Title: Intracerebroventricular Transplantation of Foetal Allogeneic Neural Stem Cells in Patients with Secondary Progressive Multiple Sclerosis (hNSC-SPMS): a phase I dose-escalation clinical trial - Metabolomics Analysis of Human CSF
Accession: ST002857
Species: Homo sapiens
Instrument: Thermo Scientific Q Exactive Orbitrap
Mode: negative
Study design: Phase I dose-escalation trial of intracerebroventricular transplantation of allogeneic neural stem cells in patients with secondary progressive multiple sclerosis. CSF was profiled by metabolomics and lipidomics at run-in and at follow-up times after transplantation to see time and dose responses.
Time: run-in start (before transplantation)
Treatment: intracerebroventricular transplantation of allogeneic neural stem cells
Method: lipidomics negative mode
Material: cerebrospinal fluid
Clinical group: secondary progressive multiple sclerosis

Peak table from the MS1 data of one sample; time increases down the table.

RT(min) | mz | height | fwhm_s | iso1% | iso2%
1.46 | 216.1232 | 2.9e4 | 4 | - | -
1.46 | 159.0139 | 2.8e4 | 32 | - | -
1.46 | 382.9499 | 2.8e4 | 5 | - | -
1.46 | 134.0459 | 2.6e4 | 3 | - | -
1.46 | 196.0973 | 2.6e4 | 8 | - | -
1.46 | 430.6935 | 2.6e4 | 7 | - | -
1.46 | 166.0612 | 2.2e4 | 3 | - | -
1.46 | 191.1075 | 1.5e4 | 8 | - | -
1.47 | 335.5759 | 8.6e4 | 7 | - | -
1.47 | 164.0820 | 7.3e4 | 6 | - | -
1.47 | 321.0626 | 5.3e4 | 7 | - | -
1.47 | 243.0356 | 5.2e4 | 8 | - | -
1.47 | 397.9454 | 4.8e4 | 4 | - | -
1.47 | 234.1248 | 4.8e4 | 71 | - | -
1.47 | 384.9498 | 4.7e4 | 6 | - | -
1.47 | 198.1129 | 4.4e4 | 6 | - | -
1.47 | 395.2439 | 3.7e4 | 4 | - | -
1.47 | 225.1242 | 3.4e4 | 108 | - | -
1.47 | 378.9518 | 2.7e4 | 7 | - | -
1.47 | 173.1177 | 1.8e4 | 9 | - | -
1.47 | 223.6765 | 9.2e4 | 3 | - | -
1.47 | 242.0385 | 6.3e4 | 11 | - | -
1.47 | 224.6707 | 5.9e4 | 4 | - | -
1.47 | 400.9449 | 5.8e4 | 8 | - | -
1.47 | 212.1288 | 3.6e4 | 44 | - | -
1.47 | 402.9474 | 3.2e4 | 4 | - | -
1.47 | 180.8585 | 2.5e4 | 6 | - | -
1.47 | 422.8577 | 2.5e4 | 5 | - | -
1.47 | 386.9521 | 2.4e4 | 5 | - | -
1.47 | 132.0442 | 2.3e4 | 7 | - | -
1.47 | 383.9497 | 2.2e4 | 7 | - | -
1.47 | 152.9671 | 2.0e4 | 8 | - | -
1.48 | 206.9962 | 7.5e4 | 6 | - | -
1.48 | 321.0504 | 7.2e4 | 7 | 31 | -
1.48 | 236.9919 | 4.4e4 | 36 | - | -
1.48 | 381.9504 | 3.9e4 | 6 | - | -
1.48 | 394.9462 | 3.5e4 | 7 | - | -
1.48 | 202.9873 | 3.5e4 | 5 | - | -
1.48 | 192.9806 | 2.7e4 | 6 | - | -
1.48 | 380.9490 | 1.8e4 | 4 | - | -
1.49 | 283.0858 | 1.1e5 | 7 | - | -
1.49 | 149.0710 | 7.2e4 | 54 | - | -
1.49 | 300.0442 | 3.2e4 | 8 | - | -
1.49 | 134.8934 | 2.0e4 | 11 | - | -
1.49 | 145.0759 | 1.5e4 | 4 | - | -
1.49 | 143.0451 | 5.7e4 | 10 | - | -
1.49 | 167.1179 | 1.8e4 | 4 | - | -
1.49 | 139.0502 | 1.5e4 | 20 | - | -
1.50 | 146.9649 | 8.3e4 | 5 | - | -
1.50 | 240.8705 | 5.6e4 | 3 | - | -
1.50 | 264.9517 | 2.4e4 | 7 | - | -
1.50 | 168.0019 | 2.0e4 | 11 | - | -
1.50 | 142.0498 | 1.3e4 | 10 | - | -
1.51 | 163.0866 | 5.7e4 | 5 | - | -
1.51 | 284.1620 | 3.2e4 | 4 | - | -
1.51 | 180.0768 | 1.7e4 | 3 | - | -
1.51 | 156.1021 | 1.3e4 | 3 | - | -
1.51 | 194.9051 | 7.4e4 | 62 | - | -
1.51 | 142.0863 | 1.4e4 | 13 | - | -
1.51 | 129.0909 | 1.1e4 | 3 | - | -
1.52 | 140.0706 | 8.1e4 | 10 | - | -
1.52 | 165.1024 | 2.7e4 | 31 | - | -
1.52 | 205.1088 | 1.9e4 | 12 | - | -
1.52 | 129.0545 | 1.6e4 | 73 | - | -
1.52 | 146.0235 | 1.4e4 | 4 | - | -
1.53 | 269.0134 | 2.3e4 | 3 | - | -
1.53 | 241.1558 | 1.9e4 | 25 | - | -
1.53 | 144.0556 | 1.4e4 | 17 | - | -
1.53 | 134.0599 | 1.3e4 | 6 | - | -
1.53 | 201.9039 | 1.3e4 | 9 | - | -
1.53 | 146.0814 | 9.4e3 | 4 | - | -
1.53 | 225.1603 | 1.9e4 | 28 | - | -
1.53 | 128.0341 | 1.4e4 | 17 | - | -
1.53 | 218.0062 | 1.4e4 | 25 | - | -
1.53 | 168.0769 | 1.3e4 | 19 | - | -
1.53 | 179.1181 | 1.1e4 | 9 | - | -
1.54 | 150.0663 | 8.1e4 | 40 | - | -
1.54 | 199.1333 | 5.0e4 | 117 | - | -
1.54 | 209.0932 | 2.3e4 | 8 | - | -
1.54 | 213.1243 | 2.2e4 | 2 | - | -
1.54 | 196.1085 | 1.9e4 | 26 | - | -
1.54 | 195.0774 | 1.7e4 | 4 | - | -
1.54 | 216.1138 | 1.6e4 | 17 | - | -
1.54 | 185.0814 | 1.3e4 | 10 | - | -
1.54 | 155.0704 | 9.8e3 | 8 | - | -
1.55 | 255.1350 | 3.8e4 | 37 | - | -
1.55 | 202.0290 | 2.7e4 | 8 | - | -
1.55 | 253.1556 | 2.0e4 | 31 | - | -
1.55 | 203.0931 | 2.0e4 | 29 | - | -
1.55 | 204.9399 | 1.8e4 | 16 | - | -
1.55 | 596.1216 | 1.5e4 | 7 | - | -
1.55 | 199.1084 | 1.4e4 | 28 | - | -
1.55 | 145.0858 | 1.4e4 | 3 | - | -
1.55 | 166.0613 | 1.3e4 | 2 | - | -
1.55 | 143.0814 | 1.3e4 | 3 | - | -
1.55 | 173.0923 | 1.2e4 | 6 | - | -
1.55 | 184.1168 | 1.1e4 | 4 | - | -
1.55 | 183.1382 | 1.0e4 | 10 | - | -
1.55 | 183.1020 | 1.6e4 | 39 | - | -
1.55 | 146.0713 | 1.5e4 | 30 | - | -
1.55 | 189.0775 | 1.2e4 | 4 | - | -
1.55 | 174.8601 | 1.2e4 | 19 | - | -
1.55 | 169.0609 | 1.1e4 | 13 | - | -
1.55 | 206.1180 | 1.1e4 | 3 | - | -
1.56 | 267.1442 | 1.6e4 | 5 | - | -
1.56 | 187.0870 | 1.6e4 | 38 | - | -
1.56 | 256.8659 | 1.6e4 | 20 | - | -
1.56 | 177.0662 | 1.4e4 | 27 | - | -
1.56 | 245.1508 | 1.4e4 | 26 | - | -
1.56 | 160.9346 | 1.0e4 | 4 | - | -
1.56 | 277.1563 | 1.0e4 | 7 | - | -
1.56 | 169.0861 | 9.8e3 | 7 | - | -
1.56 | 254.8652 | 8.7e3 | 6 | - | -
1.57 | 239.1401 | 2.6e4 | 40 | - | -
1.57 | 203.0291 | 2.2e4 | 30 | - | -
1.57 | 302.0057 | 1.9e4 | 7 | - | -
1.57 | 191.1073 | 1.7e4 | 13 | - | -
1.57 | 232.1092 | 1.7e4 | 26 | - | -
1.57 | 198.1242 | 1.6e4 | 30 | - | -
1.57 | 191.1282 | 8.9e3 | 8 | - | -
1.57 | 204.9033 | 1.8e4 | 20 | - | -
1.57 | 239.8715 | 1.7e4 | 13 | - | -
1.57 | 251.1402 | 1.6e4 | 29 | - | -
1.57 | 361.0451 | 1.2e4 | 5 | - | -
1.57 | 302.0230 | 1.2e4 | 4 | - | -
1.57 | 140.0818 | 1.2e4 | 12 | - | -
1.57 | 201.9405 | 1.0e4 | 8 | - | -
1.57 | 270.1544 | 8.1e3 | 6 | - | -
1.57 | 134.0349 | 8.0e3 | 3 | - | -
1.57 | 184.1337 | 7.6e3 | 5 | - | -
1.58 | 498.0936 | 1.7e4 | 28 | - | -
1.58 | 249.1242 | 1.3e4 | 6 | - | -
1.58 | 198.9411 | 1.3e4 | 8 | - | -
1.58 | 240.1355 | 1.0e4 | 6 | - | -
1.58 | 187.1332 | 9.9e3 | 11 | - | -
1.59 | 126.0548 | 1.4e4 | 14 | - | -
1.59 | 281.1511 | 1.4e4 | 28 | - | -
1.59 | 257.1757 | 1.4e4 | 26 | - | -
1.59 | 268.1667 | 1.1e4 | 7 | - | -
1.59 | 264.1717 | 1.0e4 | 8 | - | -
1.59 | 159.0555 | 9.2e3 | 6 | - | -
1.59 | 282.1465 | 8.8e3 | 4 | - | -
1.59 | 250.1449 | 7.6e3 | 2 | - | -
1.59 | 243.9533 | 9.1e3 | 3 | - | -
1.59 | 206.1294 | 9.0e3 | 7 | - | -
1.60 | 425.0537 | 1.5e4 | 8 | - | -
1.60 | 254.9977 | 1.2e4 | 6 | - | -
1.60 | 254.1510 | 1.1e4 | 4 | - | -
1.60 | 240.1607 | 1.0e4 | 9 | - | -
1.60 | 227.1075 | 9.3e3 | 3 | - | -
1.61 | 171.0665 | 1.0e4 | 9 | - | -
1.62 | 197.1177 | 1.1e4 | 16 | - | -
1.62 | 259.1200 | 1.3e4 | 5 | - | -
1.62 | 143.0815 | 8.6e3 | 2 | - | -
1.62 | 198.9050 | 8.6e3 | 7 | - | -
1.62 | 261.1457 | 7.4e3 | 3 | - | -
1.63 | 478.2530 | 1.3e4 | 26 | - | -
1.64 | 307.1918 | 4.1e4 | 3 | 24 | -
1.64 | 394.9466 | 9.5e3 | 4 | - | -
1.64 | 236.9710 | 7.8e3 | 3 | - | -
1.64 | 226.1559 | 8.7e3 | 3 | - | -
1.65 | 345.0686 | 1.3e4 | 3 | - | -
1.66 | 218.1296 | 1.1e4 | 5 | - | -
1.66 | 432.0332 | 1.0e4 | 7 | - | -
1.67 | 222.6832 | 3.3e4 | 2 | - | -
1.67 | 238.6767 | 1.8e4 | 2 | - | -
1.67 | 389.3094 | 8.3e3 | 3 | - | -
1.67 | 367.2129 | 2.0e4 | 3 | - | -
1.67 | 264.9836 | 1.4e4 | 2 | - | -
1.67 | 278.1879 | 1.1e4 | 5 | - | -
1.67 | 235.9949 | 1.1e4 | 5 | - | -
1.67 | 238.1448 | 9.7e3 | 3 | - | -
1.67 | 597.0992 | 8.3e3 | 2 | - | -
1.67 | 320.1980 | 7.3e3 | 6 | - | -
1.68 | 317.0718 | 6.6e4 | 5 | - | -
1.68 | 301.0410 | 5.7e4 | 5 | - | -
1.68 | 159.9464 | 5.3e4 | 5 | - | -
1.68 | 173.0243 | 3.1e4 | 3 | - | -
1.68 | 474.9635 | 2.4e4 | 4 | - | -
1.68 | 472.9633 | 1.4e4 | 2 | - | -
1.68 | 471.9643 | 1.4e4 | 2 | - | -
1.68 | 255.1717 | 1.3e4 | 25 | - | -
1.68 | 158.8593 | 1.2e4 | 3 | - | -
1.68 | 171.0767 | 1.1e4 | 17 | - | -
1.68 | 229.1442 | 1.0e4 | 14 | - | -
1.68 | 219.1248 | 1.0e4 | 5 | - | -
1.68 | 301.1672 | 9.5e3 | 4 | - | -
1.68 | 146.0236 | 9.2e3 | 8 | - | -
1.68 | 252.1605 | 8.8e3 | 4 | - | -
1.68 | 175.1332 | 8.5e3 | 6 | - | -
1.68 | 178.5040 | 8.5e3 | 2 | - | -
1.68 | 376.0420 | 8.3e3 | 1 | - | -
1.68 | 204.1234 | 7.7e3 | 3 | - | -
1.68 | 250.8669 | 7.6e3 | 3 | - | -
1.68 | 304.1674 | 7.4e3 | 3 | - | -
1.69 | 313.6580 | 3.7e4 | 3 | - | -
1.69 | 395.0690 | 3.6e4 | 4 | 29 | 29
1.69 | 312.4967 | 3.4e4 | 2 | - | -
1.69 | 297.5826 | 3.4e4 | 3 | - | -
1.69 | 296.5095 | 3.0e4 | 2 | - | -
